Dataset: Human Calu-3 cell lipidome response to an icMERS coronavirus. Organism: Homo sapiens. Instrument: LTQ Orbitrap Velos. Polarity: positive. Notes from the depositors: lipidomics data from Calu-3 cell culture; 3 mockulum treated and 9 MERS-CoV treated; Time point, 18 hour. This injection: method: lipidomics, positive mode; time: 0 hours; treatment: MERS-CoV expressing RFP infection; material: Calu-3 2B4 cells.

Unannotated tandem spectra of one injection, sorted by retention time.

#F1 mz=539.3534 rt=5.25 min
BEGIN PEAKS
215.0658, 100%
463.2580, 95%
445.1816, 88%
180.9763, 32%
521.2605, 30%
522.1799, 26%
123.0317, 22%
481.4410, 21%
427.1352, 15%
157.0131, 15%
465.2339, 8%
479.2539, 8%
411.3521, 7%
195.1115, 7%
273.1997, 7%
409.3825, 7%
494.8478, 6%
237.1252, 5%
END PEAKS

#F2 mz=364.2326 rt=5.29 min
BEGIN PEAKS
346.2940, 100%
347.3309, 54%
307.2449, 39%
292.2520, 33%
113.0564, 28%
308.2370, 27%
262.2942, 17%
320.2298, 14%
170.8545, 13%
123.0637, 11%
282.2906, 10%
318.3382, 9%
336.2595, 9%
266.2057, 8%
309.1596, 8%
332.2762, 7%
179.0790, 6%
279.1732, 6%
END PEAKS

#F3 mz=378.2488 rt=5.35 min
BEGIN PEAKS
360.2277, 100%
292.2019, 44%
266.2364, 5%
200.1344, 5%
END PEAKS

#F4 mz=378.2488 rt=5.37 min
BEGIN PEAKS
360.1535, 100%
292.2102, 96%
361.2300, 29%
343.1651, 9%
320.2164, 9%
322.2312, 9%
123.0186, 8%
333.1976, 7%
99.0338, 6%
294.2306, 6%
346.1777, 6%
321.1226, 5%
193.1143, 4%
290.1261, 4%
318.2234, 4%
336.6576, 4%
END PEAKS

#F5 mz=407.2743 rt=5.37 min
BEGIN PEAKS
305.1683, 100%
323.1795, 92%
164.9204, 29%
322.1706, 23%
173.0789, 20%
128.9549, 18%
304.1654, 18%
368.1690, 17%
300.2016, 17%
202.9675, 16%
132.8543, 15%
112.1461, 14%
240.7812, 14%
END PEAKS

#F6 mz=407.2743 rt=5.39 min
BEGIN PEAKS
305.1333, 100%
389.2330, 50%
304.1517, 29%
390.1978, 16%
349.1325, 15%
292.2113, 13%
372.1703, 11%
320.2095, 9%
323.2527, 7%
306.2220, 7%
362.3094, 7%
334.2919, 6%
347.2161, 6%
333.1889, 5%
398.7728, 5%
319.2411, 5%
375.1852, 5%
275.1660, 5%
END PEAKS

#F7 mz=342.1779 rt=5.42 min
BEGIN PEAKS
325.2695, 100%
324.3185, 45%
310.2674, 22%
195.0887, 21%
279.3089, 11%
297.1533, 9%
92.0306, 8%
254.1253, 7%
91.1182, 7%
173.1449, 6%
198.1396, 6%
139.0703, 6%
311.1840, 6%
209.1443, 6%
220.0684, 6%
253.2126, 5%
104.0379, 5%
225.1966, 5%
END PEAKS

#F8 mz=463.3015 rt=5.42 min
BEGIN PEAKS
171.1492, 100%
172.1522, 49%
100.1124, 47%
401.1346, 29%
333.9400, 27%
376.8699, 25%
128.9546, 21%
END PEAKS

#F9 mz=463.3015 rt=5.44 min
BEGIN PEAKS
446.2127, 100%
445.1569, 66%
405.3158, 59%
403.2534, 27%
171.0873, 27%
369.1673, 23%
364.3565, 22%
454.9818, 19%
273.1319, 14%
172.0239, 14%
387.2580, 14%
359.0133, 12%
313.2183, 11%
197.1250, 10%
404.2853, 10%
436.4741, 10%
389.2654, 10%
379.1350, 10%
END PEAKS

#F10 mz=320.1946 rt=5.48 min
BEGIN PEAKS
302.2708, 100%
237.1389, 68%
303.1971, 60%
246.2213, 30%
285.2205, 16%
227.1100, 13%
195.1693, 12%
125.1634, 12%
275.2394, 9%
238.2264, 9%
97.0368, 9%
143.0370, 7%
236.1200, 7%
138.9530, 7%
267.2788, 7%
123.0918, 6%
235.2869, 6%
113.0197, 6%
END PEAKS

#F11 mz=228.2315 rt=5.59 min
BEGIN PEAKS
211.1040, 100%
193.0581, 64%
175.1417, 28%
210.1231, 23%
END PEAKS

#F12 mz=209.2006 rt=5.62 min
BEGIN PEAKS
191.0797, 100%
149.0120, 49%
123.0710, 40%
151.0587, 14%
135.1706, 11%
167.0601, 10%
163.1849, 9%
113.0537, 8%
173.1345, 8%
152.9722, 7%
165.1648, 6%
167.9925, 5%
125.0839, 5%
END PEAKS

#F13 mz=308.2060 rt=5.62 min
BEGIN PEAKS
266.9906, 100%
290.1746, 85%
290.2087, 29%
128.9534, 27%
224.9756, 26%
268.8933, 20%
176.1962, 19%
145.0145, 17%
END PEAKS

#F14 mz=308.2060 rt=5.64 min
BEGIN PEAKS
290.2159, 100%
291.2431, 58%
248.2146, 21%
251.2676, 14%
276.1478, 10%
180.1098, 9%
235.1144, 9%
194.0689, 8%
293.2962, 8%
263.2192, 8%
138.0539, 8%
262.3024, 8%
273.2760, 7%
266.1993, 7%
179.1986, 6%
238.2011, 6%
224.1255, 6%
236.0334, 5%
END PEAKS

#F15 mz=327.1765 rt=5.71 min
BEGIN PEAKS
250.9346, 100%
253.0874, 77%
309.1736, 75%
195.0138, 63%
267.1595, 48%
177.0584, 45%
235.0357, 37%
239.1384, 33%
122.9241, 30%
295.1699, 24%
211.0801, 21%
136.9236, 19%
221.0773, 16%
197.0630, 14%
208.9948, 12%
217.0836, 11%
200.1207, 11%
180.9845, 11%
END PEAKS

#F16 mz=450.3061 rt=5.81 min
BEGIN PEAKS
392.3255, 100%
432.2250, 13%
433.2606, 11%
391.3603, 10%
441.7463, 9%
393.3813, 4%
END PEAKS

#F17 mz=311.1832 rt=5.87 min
BEGIN PEAKS
293.1669, 100%
251.2258, 18%
237.1456, 17%
255.0640, 13%
253.2045, 11%
265.2050, 9%
195.1464, 9%
123.1067, 9%
233.1349, 8%
223.1598, 8%
193.1218, 7%
294.2058, 7%
155.1914, 7%
165.1117, 6%
275.2239, 6%
181.0950, 6%
279.1940, 5%
149.0161, 5%
END PEAKS

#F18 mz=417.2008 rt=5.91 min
BEGIN PEAKS
399.2821, 100%
359.1375, 24%
255.1408, 24%
313.2658, 20%
314.2389, 18%
372.3015, 17%
357.2399, 17%
269.2179, 16%
329.2733, 16%
343.1536, 16%
400.3349, 15%
197.0585, 15%
385.2007, 14%
370.7565, 12%
381.2354, 12%
285.0532, 12%
371.4445, 11%
311.1540, 11%
END PEAKS

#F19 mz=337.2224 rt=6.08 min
BEGIN PEAKS
320.3237, 100%
319.2632, 94%
277.2279, 58%
279.3083, 27%
292.3309, 15%
263.2188, 15%
123.1346, 12%
301.2454, 11%
195.1270, 11%
309.3033, 10%
291.2934, 9%
221.1014, 8%
281.3003, 8%
179.0957, 7%
223.2070, 7%
207.1333, 6%
305.2705, 6%
137.0677, 6%
END PEAKS

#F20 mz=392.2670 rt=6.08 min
BEGIN PEAKS
307.2124, 100%
308.2157, 64%
292.2017, 42%
289.2021, 42%
373.2596, 29%
374.2628, 29%
290.2056, 27%
END PEAKS

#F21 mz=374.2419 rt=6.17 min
BEGIN PEAKS
374.2466, 100%
356.2948, 25%
291.1167, 17%
357.1744, 15%
290.2243, 7%
273.1458, 4%
300.1570, 4%
314.1099, 4%
355.2986, 4%
329.1971, 4%
292.1682, 3%
338.2052, 3%
311.1896, 3%
207.0641, 3%
342.2426, 3%
202.9736, 2%
255.2065, 2%
346.2002, 2%
END PEAKS

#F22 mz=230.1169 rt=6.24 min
BEGIN PEAKS
213.1323, 100%
212.2472, 69%
202.0802, 58%
195.1129, 31%
188.0878, 20%
184.2049, 16%
170.1418, 14%
198.1154, 14%
111.1041, 12%
174.1190, 12%
189.0829, 9%
186.2269, 8%
200.1597, 7%
112.0034, 7%
169.1270, 7%
133.1377, 7%
175.1870, 7%
84.0676, 6%
END PEAKS

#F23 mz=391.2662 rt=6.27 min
BEGIN PEAKS
373.2328, 100%
289.1568, 39%
307.1861, 20%
END PEAKS

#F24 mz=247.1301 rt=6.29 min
BEGIN PEAKS
219.0534, 100%
229.0806, 90%
148.9899, 37%
205.1327, 24%
201.1584, 21%
191.1053, 13%
177.1163, 13%
124.9822, 11%
123.0297, 10%
173.2175, 9%
163.0421, 9%
135.0642, 9%
151.0533, 8%
187.0892, 7%
189.1453, 6%
203.1086, 6%
121.0448, 5%
109.0738, 4%
END PEAKS

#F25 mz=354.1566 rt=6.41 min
BEGIN PEAKS
102.9954, 100%
336.1374, 87%
175.0851, 54%
337.1743, 45%
279.9915, 17%
295.9774, 7%
294.2431, 7%
270.0613, 7%
318.1944, 7%
252.0808, 6%
298.2421, 6%
322.2346, 5%
268.9952, 5%
271.0967, 4%
253.2891, 4%
END PEAKS

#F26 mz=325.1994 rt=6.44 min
BEGIN PEAKS
308.1569, 100%
309.1716, 75%
243.1351, 74%
298.3094, 35%
219.0898, 35%
281.2240, 34%
266.3175, 34%
291.2553, 27%
294.3129, 20%
267.2387, 17%
252.1989, 15%
280.2832, 14%
251.0517, 12%
265.0643, 11%
136.9941, 11%
124.0975, 9%
170.1091, 7%
268.2464, 7%
END PEAKS

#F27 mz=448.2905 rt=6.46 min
BEGIN PEAKS
431.2445, 100%
430.2107, 46%
390.2622, 30%
349.3098, 23%
289.1509, 22%
337.1427, 20%
290.0900, 18%
141.0528, 17%
348.3133, 16%
99.0817, 15%
385.3654, 15%
413.2499, 14%
372.3398, 14%
388.2263, 14%
85.1127, 13%
142.0888, 13%
402.2984, 12%
432.2172, 12%
END PEAKS

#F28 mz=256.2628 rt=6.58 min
BEGIN PEAKS
238.1742, 100%
239.1969, 60%
196.0717, 27%
197.1075, 26%
221.2119, 19%
211.2699, 16%
215.0786, 16%
220.1027, 15%
182.0353, 15%
224.1058, 13%
210.2531, 13%
241.2050, 13%
214.1548, 11%
213.0632, 10%
172.1726, 9%
228.0809, 9%
229.1520, 9%
186.1113, 9%
END PEAKS

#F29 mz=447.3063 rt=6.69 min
BEGIN PEAKS
348.2704, 100%
289.0209, 95%
389.2459, 62%
141.0949, 57%
431.2356, 37%
429.2959, 36%
307.1296, 27%
85.0658, 26%
430.3805, 26%
387.3680, 18%
99.0750, 17%
402.3554, 17%
376.3586, 14%
333.2721, 13%
171.1449, 12%
388.2064, 11%
149.0088, 10%
371.0596, 10%
END PEAKS

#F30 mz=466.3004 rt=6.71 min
BEGIN PEAKS
408.2482, 100%
372.2279, 40%
292.2010, 39%
407.2437, 25%
111.1321, 23%
194.8332, 22%
318.1282, 21%
93.9435, 21%
281.7664, 20%
298.2405, 20%
407.4696, 19%
143.0977, 19%
END PEAKS

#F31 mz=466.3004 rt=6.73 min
BEGIN PEAKS
448.3395, 100%
408.3012, 60%
419.3225, 57%
449.2248, 26%
407.4467, 9%
447.6670, 8%
421.3596, 8%
390.3744, 6%
420.3733, 6%
406.2204, 6%
391.3911, 5%
381.1571, 4%
403.3578, 4%
302.7072, 4%
END PEAKS

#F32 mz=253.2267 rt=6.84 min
BEGIN PEAKS
235.1281, 100%
217.1654, 22%
225.1581, 20%
149.0060, 19%
195.1010, 18%
219.0903, 13%
211.0590, 13%
193.0225, 11%
123.0384, 9%
197.1314, 9%
164.0593, 8%
177.1797, 8%
100.0547, 7%
163.0284, 7%
167.0821, 7%
207.1552, 6%
151.0097, 6%
206.0710, 5%
END PEAKS

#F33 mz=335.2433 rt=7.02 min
BEGIN PEAKS
251.1233, 100%
277.1779, 55%
293.1850, 44%
123.0799, 23%
216.1398, 22%
250.1178, 21%
149.0588, 20%
317.2107, 19%
233.1146, 16%
291.8714, 15%
175.1868, 14%
275.1577, 13%
303.9324, 12%
107.9167, 12%
304.7672, 12%
END PEAKS

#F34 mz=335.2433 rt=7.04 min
BEGIN PEAKS
317.1891, 100%
251.1696, 48%
277.1598, 22%
293.1896, 20%
299.2438, 18%
219.1894, 11%
275.2037, 11%
289.1960, 10%
221.0550, 9%
179.0589, 8%
250.1281, 8%
318.3125, 7%
217.2097, 7%
303.2448, 6%
257.1431, 5%
149.1141, 5%
247.1956, 4%
214.2326, 4%
END PEAKS

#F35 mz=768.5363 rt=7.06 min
BEGIN PEAKS
670.4754, 100%
465.2366, 79%
193.9184, 31%
561.6915, 31%
370.7569, 31%
613.3869, 29%
696.1779, 28%
392.4032, 27%
579.2057, 26%
160.9566, 26%
199.0834, 23%
END PEAKS

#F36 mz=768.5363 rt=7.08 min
BEGIN PEAKS
393.3656, 100%
670.5495, 92%
751.5670, 51%
627.6754, 45%
463.2448, 34%
750.5694, 30%
465.4121, 22%
485.4362, 21%
669.9214, 15%
683.8105, 14%
710.2196, 12%
392.1144, 12%
568.0848, 11%
722.4041, 11%
625.3743, 10%
487.2762, 10%
376.2138, 9%
732.5135, 9%
END PEAKS

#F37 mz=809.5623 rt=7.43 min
BEGIN PEAKS
434.1639, 100%
723.4910, 61%
791.3435, 43%
207.9863, 41%
792.4022, 32%
712.6810, 32%
624.5948, 25%
625.6995, 21%
377.3230, 19%
603.7507, 18%
433.1827, 15%
376.2925, 13%
762.2111, 13%
766.1378, 13%
733.4409, 12%
566.2806, 12%
734.1313, 11%
749.7819, 9%
END PEAKS

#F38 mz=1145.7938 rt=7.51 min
BEGIN PEAKS
1145.7883, 100%
1051.4458, 76%
1060.6221, 69%
1124.0569, 55%
1101.9690, 53%
314.0657, 39%
1059.0389, 31%
740.1863, 31%
960.9657, 25%
892.5510, 24%
944.8309, 24%
758.2179, 19%
1044.7189, 18%
1059.7887, 15%
851.6149, 15%
1030.3108, 13%
1083.3547, 13%
1087.5771, 13%
END PEAKS

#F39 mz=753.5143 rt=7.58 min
BEGIN PEAKS
377.2623, 100%
376.2588, 64%
378.2653, 62%
END PEAKS

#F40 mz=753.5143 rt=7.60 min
BEGIN PEAKS
377.2668, 100%
378.2479, 61%
376.2631, 59%
END PEAKS

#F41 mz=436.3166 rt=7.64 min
BEGIN PEAKS
377.2923, 100%
378.2469, 27%
418.1729, 23%
376.3165, 21%
419.2783, 20%
379.2349, 10%
337.3838, 7%
351.1106, 6%
390.1717, 6%
324.9633, 5%
352.0923, 5%
391.3526, 5%
293.1852, 4%
END PEAKS

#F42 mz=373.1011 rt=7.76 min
BEGIN PEAKS
313.1981, 100%
128.9544, 41%
236.8974, 38%
315.3367, 35%
320.2660, 33%
299.7610, 31%
294.1872, 27%
END PEAKS

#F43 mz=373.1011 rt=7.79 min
BEGIN PEAKS
313.1536, 100%
355.3359, 73%
356.2340, 45%
255.1858, 23%
288.1545, 19%
299.2017, 17%
253.0050, 15%
289.1728, 14%
328.2698, 13%
229.2094, 12%
139.0766, 12%
329.1337, 12%
197.1068, 11%
337.3114, 11%
315.2225, 11%
357.1497, 11%
271.2195, 11%
341.1841, 9%
END PEAKS

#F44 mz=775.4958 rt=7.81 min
BEGIN PEAKS
399.2441, 100%
398.2410, 62%
400.2469, 60%
END PEAKS

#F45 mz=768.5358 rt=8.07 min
BEGIN PEAKS
393.4027, 100%
751.5771, 89%
376.3442, 51%
750.4338, 14%
398.3129, 12%
627.7649, 12%
465.2344, 9%
670.6836, 8%
671.3462, 6%
706.2781, 5%
495.5470, 4%
710.4442, 4%
END PEAKS

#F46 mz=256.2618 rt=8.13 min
BEGIN PEAKS
238.1745, 100%
239.1975, 78%
221.2303, 36%
215.1433, 32%
228.2559, 15%
214.2100, 13%
182.1765, 11%
168.1816, 11%
210.1331, 10%
220.1385, 10%
200.0238, 9%
196.1418, 8%
213.0931, 8%
124.0390, 8%
186.1541, 7%
229.2173, 7%
215.8492, 6%
172.0503, 6%
END PEAKS

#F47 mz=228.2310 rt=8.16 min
BEGIN PEAKS
228.2321, 100%
201.1022, 2%
219.1124, 1%
102.0905, 1%
199.0865, 1%
END PEAKS

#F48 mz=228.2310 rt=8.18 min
BEGIN PEAKS
210.0956, 100%
211.2478, 92%
193.1644, 38%
88.1227, 34%
201.1826, 27%
185.1375, 25%
57.0850, 21%
168.1939, 15%
182.1726, 15%
186.0755, 13%
200.2210, 13%
175.2165, 12%
158.2082, 11%
192.1345, 10%
156.1059, 8%
219.2797, 7%
83.0720, 7%
183.1678, 6%
END PEAKS

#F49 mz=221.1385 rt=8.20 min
BEGIN PEAKS
203.0882, 100%
165.0427, 20%
179.1444, 18%
161.1130, 18%
175.1128, 14%
193.1225, 12%
163.0602, 12%
149.0899, 9%
133.0783, 8%
135.0281, 8%
123.0361, 6%
108.9780, 5%
95.0314, 5%
END PEAKS

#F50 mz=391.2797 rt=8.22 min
BEGIN PEAKS
148.9119, 100%
279.1336, 100%
373.1507, 40%
112.9865, 27%
261.0406, 18%
167.0306, 18%
307.1279, 7%
355.0869, 7%
374.2823, 7%
345.2207, 7%
333.2465, 6%
137.0944, 6%
289.2151, 5%
END PEAKS

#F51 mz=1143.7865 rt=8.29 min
BEGIN PEAKS
1098.7911, 100%
742.2468, 70%
1126.0652, 56%
719.4589, 52%
1045.5363, 48%
1059.4091, 46%
797.3417, 44%
1067.3472, 43%
1058.4415, 37%
896.7829, 36%
1056.8021, 34%
875.9937, 29%
1132.6636, 27%
1042.4258, 16%
879.0440, 15%
859.2961, 6%
END PEAKS

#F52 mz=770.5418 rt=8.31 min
BEGIN PEAKS
753.0639, 100%
686.2048, 48%
564.8152, 37%
629.7687, 37%
761.2812, 31%
753.8110, 30%
465.3063, 29%
685.3607, 27%
395.3647, 23%
466.3802, 22%
281.9284, 21%
619.2745, 19%
503.3791, 18%
726.2655, 18%
377.4362, 17%
738.0468, 17%
394.3571, 16%
710.5504, 16%
END PEAKS

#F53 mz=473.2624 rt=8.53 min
BEGIN PEAKS
374.2627, 100%
456.1552, 67%
455.2168, 50%
415.2941, 43%
413.2481, 34%
97.0220, 21%
417.3592, 19%
441.2968, 17%
454.2465, 17%
381.4236, 15%
383.3198, 11%
282.9244, 11%
376.3229, 11%
429.1954, 11%
353.2062, 11%
410.2810, 10%
221.1936, 10%
388.8321, 10%
END PEAKS

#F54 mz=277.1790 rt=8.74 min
BEGIN PEAKS
149.0597, 100%
109.1010, 70%
277.1781, 51%
217.1587, 39%
259.1693, 25%
215.1431, 22%
137.0961, 18%
221.1172, 17%
189.1274, 15%
135.0805, 15%
93.0696, 12%
177.0911, 7%
155.1064, 7%
201.1277, 6%
95.0852, 6%
203.0701, 5%
END PEAKS

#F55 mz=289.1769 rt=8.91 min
BEGIN PEAKS
271.1850, 100%
106.0652, 29%
149.0195, 22%
229.1927, 17%
227.1956, 15%
243.1934, 14%
167.1349, 13%
233.1561, 12%
217.2060, 10%
189.0096, 7%
247.2583, 5%
257.2823, 5%
151.1925, 5%
228.2729, 5%
272.1861, 5%
123.0492, 4%
END PEAKS

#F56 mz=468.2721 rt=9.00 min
BEGIN PEAKS
451.2938, 100%
450.3196, 73%
408.1063, 48%
410.3271, 35%
459.4108, 32%
365.3332, 26%
433.2854, 25%
409.2679, 24%
425.0290, 18%
171.0746, 14%
436.4016, 13%
294.1142, 13%
321.2101, 12%
337.2235, 12%
382.9908, 12%
441.7337, 12%
443.0850, 11%
309.0768, 11%
END PEAKS

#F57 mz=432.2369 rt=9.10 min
BEGIN PEAKS
415.2310, 100%
414.2553, 20%
320.9093, 17%
322.9310, 14%
416.1781, 5%
374.2674, 5%
389.0304, 5%
397.2910, 4%
347.1910, 4%
375.0810, 4%
END PEAKS

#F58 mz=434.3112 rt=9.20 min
BEGIN PEAKS
376.2957, 100%
416.3376, 93%
323.0322, 28%
417.2710, 27%
333.3790, 14%
374.2985, 14%
415.4363, 12%
402.2563, 11%
375.2571, 10%
377.3235, 10%
425.3969, 9%
320.8736, 8%
391.2013, 7%
322.0515, 7%
390.4174, 6%
373.1858, 6%
135.1531, 5%
358.6575, 5%
END PEAKS

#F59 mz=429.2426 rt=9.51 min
BEGIN PEAKS
412.2179, 100%
98.9839, 18%
341.0175, 16%
359.0296, 11%
208.9535, 7%
END PEAKS

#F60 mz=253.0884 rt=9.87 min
BEGIN PEAKS
235.1618, 100%
217.1882, 25%
211.0385, 21%
193.0014, 20%
195.1224, 17%
197.1751, 11%
196.1500, 7%
123.0858, 7%
207.2425, 7%
151.0175, 6%
181.2199, 5%
97.0760, 5%
169.0530, 5%
147.1128, 4%
END PEAKS

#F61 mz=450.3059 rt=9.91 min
BEGIN PEAKS
392.2394, 100%
405.3477, 35%
432.3092, 25%
433.1952, 13%
377.3036, 13%
390.4005, 7%
364.9872, 5%
391.4101, 5%
END PEAKS

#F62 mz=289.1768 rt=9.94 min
BEGIN PEAKS
271.1737, 100%
106.0700, 42%
261.1658, 39%
243.1840, 25%
149.0605, 24%
228.2546, 19%
167.0867, 17%
227.2434, 15%
107.0968, 14%
233.2000, 12%
231.2036, 12%
87.9931, 11%
229.1375, 10%
247.2103, 10%
205.0626, 9%
171.1093, 8%
135.0750, 8%
123.0497, 7%
END PEAKS

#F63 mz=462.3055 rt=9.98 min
BEGIN PEAKS
445.1776, 100%
444.4081, 17%
404.3285, 16%
426.4211, 9%
419.0462, 7%
403.2136, 7%
376.3783, 6%
349.4232, 6%
454.5565, 5%
416.4504, 5%
399.1033, 5%
263.2021, 4%
128.8859, 4%
171.1230, 4%
409.4360, 4%
END PEAKS

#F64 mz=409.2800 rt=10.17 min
BEGIN PEAKS
391.3689, 100%
392.3411, 36%
140.0714, 24%
374.3698, 20%
349.3754, 11%
351.0141, 10%
363.3500, 8%
373.3927, 6%
356.4176, 4%
353.2581, 4%
265.3268, 4%
377.2508, 4%
137.0717, 4%
END PEAKS

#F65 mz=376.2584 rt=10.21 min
BEGIN PEAKS
293.1903, 100%
358.2873, 66%
302.2253, 40%
292.2625, 12%
209.1309, 10%
359.3100, 8%
274.2893, 6%
306.1931, 6%
331.4082, 6%
291.3119, 6%
275.2824, 5%
END PEAKS

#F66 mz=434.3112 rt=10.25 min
BEGIN PEAKS
350.1638, 100%
376.2663, 87%
416.3097, 69%
417.3755, 52%
425.7500, 35%
322.9566, 34%
321.1187, 33%
389.1646, 24%
332.2516, 24%
392.4424, 22%
402.3666, 22%
324.9620, 18%
390.0958, 14%
375.4067, 13%
377.2935, 11%
398.8280, 10%
374.3870, 10%
316.1994, 9%
END PEAKS

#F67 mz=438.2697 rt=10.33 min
BEGIN PEAKS
393.2572, 100%
309.1997, 59%
375.2474, 55%
308.1977, 29%
291.1951, 13%
128.9537, 9%
392.2562, 8%
374.2437, 8%
337.1845, 7%
210.1842, 7%
241.8575, 6%
201.1751, 5%
197.9088, 5%
145.8440, 5%
133.1234, 4%
END PEAKS

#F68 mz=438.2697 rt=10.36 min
BEGIN PEAKS
421.2271, 100%
393.2505, 33%
420.2758, 10%
392.2383, 5%
END PEAKS

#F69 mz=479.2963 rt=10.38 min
BEGIN PEAKS
392.3259, 100%
461.4200, 47%
434.3313, 19%
421.0565, 17%
460.8152, 16%
462.3999, 15%
419.0473, 14%
470.5679, 11%
402.2918, 10%
443.4284, 9%
367.0971, 9%
395.1454, 8%
432.9575, 8%
391.1233, 8%
397.2667, 7%
416.3554, 6%
317.1244, 6%
217.1368, 6%
END PEAKS

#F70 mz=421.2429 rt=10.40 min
BEGIN PEAKS
319.2130, 100%
376.3273, 51%
337.1890, 21%
375.3088, 9%
END PEAKS

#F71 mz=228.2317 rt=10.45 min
BEGIN PEAKS
211.1101, 100%
210.1479, 79%
128.1290, 24%
187.1669, 17%
186.0238, 16%
140.1081, 14%
123.0645, 12%
166.0921, 11%
183.9164, 11%
170.2089, 11%
183.0996, 10%
135.1244, 9%
109.0889, 8%
165.1659, 8%
113.0970, 7%
152.9855, 7%
97.1272, 7%
118.9062, 6%
END PEAKS

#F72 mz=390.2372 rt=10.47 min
BEGIN PEAKS
306.1671, 100%
307.1402, 14%
372.1996, 7%
362.2077, 4%
END PEAKS

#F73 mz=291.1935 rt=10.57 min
BEGIN PEAKS
273.2001, 100%
207.0764, 17%
190.1385, 16%
123.1346, 13%
274.1825, 9%
175.1488, 8%
151.0067, 7%
245.2452, 7%
163.1275, 7%
255.2274, 7%
249.1372, 7%
235.1227, 7%
179.1589, 6%
177.1457, 6%
149.1140, 6%
203.2516, 6%
206.0674, 6%
169.1754, 6%
END PEAKS

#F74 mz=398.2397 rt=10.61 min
BEGIN PEAKS
380.2229, 100%
381.2789, 51%
335.3469, 22%
363.3057, 21%
239.0781, 19%
338.1737, 15%
339.2046, 13%
366.1168, 13%
362.3036, 11%
224.0750, 10%
352.1110, 10%
228.0665, 10%
340.2079, 10%
389.3868, 9%
183.0652, 9%
356.3016, 9%
149.1143, 8%
271.3008, 8%
END PEAKS
